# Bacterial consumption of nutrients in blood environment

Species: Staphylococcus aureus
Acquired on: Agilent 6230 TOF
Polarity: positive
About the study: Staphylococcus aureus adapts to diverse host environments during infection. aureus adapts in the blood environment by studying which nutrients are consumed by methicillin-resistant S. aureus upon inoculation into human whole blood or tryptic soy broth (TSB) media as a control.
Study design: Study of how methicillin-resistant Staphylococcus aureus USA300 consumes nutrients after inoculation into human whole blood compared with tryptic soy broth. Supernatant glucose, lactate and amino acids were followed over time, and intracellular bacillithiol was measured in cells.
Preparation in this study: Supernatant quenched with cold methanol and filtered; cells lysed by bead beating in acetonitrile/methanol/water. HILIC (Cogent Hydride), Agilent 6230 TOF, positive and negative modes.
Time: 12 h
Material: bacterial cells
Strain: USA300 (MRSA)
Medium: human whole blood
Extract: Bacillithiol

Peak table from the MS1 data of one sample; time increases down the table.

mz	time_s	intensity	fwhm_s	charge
354.054	765	7.9e3	10	-
223.199	767	1.3e4	7	-
460.285	767	1.3e4	8	-
205.158	768	1.8e4	6	-
276.997	768	1.6e4	11	-
230.646	768	1.2e4	7	-
266.168	769	1.2e4	7	-
340.048	769	9.1e3	29	-
206.166	770	1.4e4	10	-
92.067	770	1.3e4	12	-
208.182	770	1.0e4	9	-
343.064	770	8.7e3	14	-
62.060	770	8.6e3	112	-
247.185	771	1.7e4	6	-
144.111	771	1.6e4	6	-
196.080	771	1.3e4	7	-
226.986	771	7.8e3	8	-
215.105	772	2.1e4	17	-
141.035	772	1.9e4	6	-
318.023	772	9.2e3	28	-
337.047	772	8.3e3	6	-
245.117	773	5.2e4	9	-
210.093	773	2.5e4	34	-
350.055	773	2.3e4	30	-
58.066	773	1.7e4	15	-
235.012	773	1.5e4	25	-
295.041	773	1.4e4	17	-
307.034	773	1.1e4	32	-
296.022	773	8.1e3	17	-
352.052	774	5.1e4	32	1
223.072	774	2.7e4	35	-
129.027	774	2.1e4	12	-
367.069	774	1.8e4	31	-
274.998	774	1.8e4	32	-
277.000	774	1.8e4	12	-
287.085	774	1.2e4	17	-
235.973	774	1.1e4	21	-
182.994	774	1.1e4	11	-
283.033	774	1.1e4	24	-
224.022	774	1.0e4	11	-
